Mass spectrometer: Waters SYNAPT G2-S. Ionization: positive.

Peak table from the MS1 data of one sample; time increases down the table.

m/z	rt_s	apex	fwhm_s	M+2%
721.3638	543	1.9e3	25	-
776.4302	543	1.9e3	8	-
719.4623	543	1.6e3	8	-
644.3532	543	1.6e3	8	-
459.1760	543	1.5e3	28	-
219.2098	543	1.3e3	17	-
129.0696	543	1.3e3	27	-
625.3723	543	1.2e3	14	-
215.1057	543	1.2e3	30	-
680.3924	545	3.7e3	13	-
702.4058	545	3.5e3	15	-
159.0800	545	3.2e3	32	-
678.4136	545	2.8e3	10	-
754.4179	545	2.3e3	12	-
633.8876	545	2.2e3	8	-
628.9512	545	2.1e3	32	-
620.9410	545	1.5e3	8	-
155.0851	545	1.4e3	34	-
141.0697	545	1.4e3	30	-
231.2095	545	1.3e3	28	-
197.1315	545	1.3e3	36	-
394.1381	545	1.3e3	23	-
95.0855	545	1.3e3	38	-
319.0388	547	3.4e3	9	-
362.9722	547	3.4e3	11	-
323.2180	547	3.3e3	15	-
263.1785	547	2.9e3	32	-
361.1728	547	2.1e3	15	-
145.0645	547	2.1e3	21	-
239.1787	547	1.5e3	32	-
269.1890	547	1.4e3	23	-
217.1577	547	1.1e3	34	-
414.1561	550	1.8e3	13	-
189.1265	550	1.6e3	32	-
447.1965	552	2.7e3	56	-
607.4411	552	2.4e3	23	-
108.5172	552	1.8e3	51	-
167.9864	552	1.7e3	91	-
465.2081	552	1.7e3	62	-
133.0646	554	3.0e3	19	-
469.1639	554	2.3e3	89	-
471.2696	554	2.3e3	21	-
861.4940	556	3.8e3	8	-
625.9171	556	3.7e3	28	-
598.4251	556	2.7e3	19	-
703.3738	556	2.3e3	19	-
383.3092	556	1.9e3	21	-
631.3921	558	4.4e3	12	-
386.3971	558	4.1e3	10	-
858.5931	558	2.9e3	49	-
468.1682	558	2.8e3	53	-
606.9396	558	2.8e3	23	-
225.0902	560	3.7e3	8	-
454.2914	560	3.6e3	8	-
721.3770	560	3.4e3	27	-
616.4547	560	2.6e3	19	-
413.2646	560	2.2e3	60	-
598.3943	562	4.6e3	28	-
163.0749	562	4.5e3	12	-
277.2146	562	4.4e3	25	-
722.3486	562	4.3e3	19	-
876.5182	562	4.2e3	9	-
105.0697	562	4.0e3	25	-
704.3362	562	3.7e3	13	-
649.4073	562	2.6e3	38	-
723.3291	562	2.2e3	25	-
261.2198	562	1.7e3	27	-
606.3820	564	3.7e3	32	-
584.9256	564	3.3e3	30	-
705.3402	564	2.8e3	10	-
329.2084	564	2.4e3	32	-
389.1357	564	2.3e3	8	-
767.5710	564	2.2e3	30	-
283.2030	564	2.0e3	26	-
675.4420	564	1.9e3	11	-
383.2774	566	3.8e3	9	-
634.4164	566	3.6e3	21	-
587.4033	566	2.5e3	23	-
603.9051	569	4.5e3	23	-
371.1611	569	3.4e3	81	-
1173.8015	569	2.1e3	13	-
1189.7762	569	1.9e3	11	-
967.6853	571	2.7e3	19	-
565.3910	571	2.3e3	11	-
385.3444	571	2.0e3	43	-
659.3934	573	4.2e3	10	-
562.9122	573	3.7e3	25	-
1145.7503	573	3.3e3	15	-
387.1338	573	3.0e3	45	-
1129.7749	573	2.8e3	11	-
584.8706	573	2.6e3	11	-
576.3796	575	4.5e3	17	-
601.4371	575	3.5e3	10	-
751.4796	575	3.4e3	12	-
744.5411	575	2.6e3	10	-
592.3594	575	2.5e3	10	-
570.3619	575	2.2e3	10	-
554.3681	577	4.5e3	16	-
540.8988	577	3.7e3	16	-
1085.7454	577	3.6e3	19	-
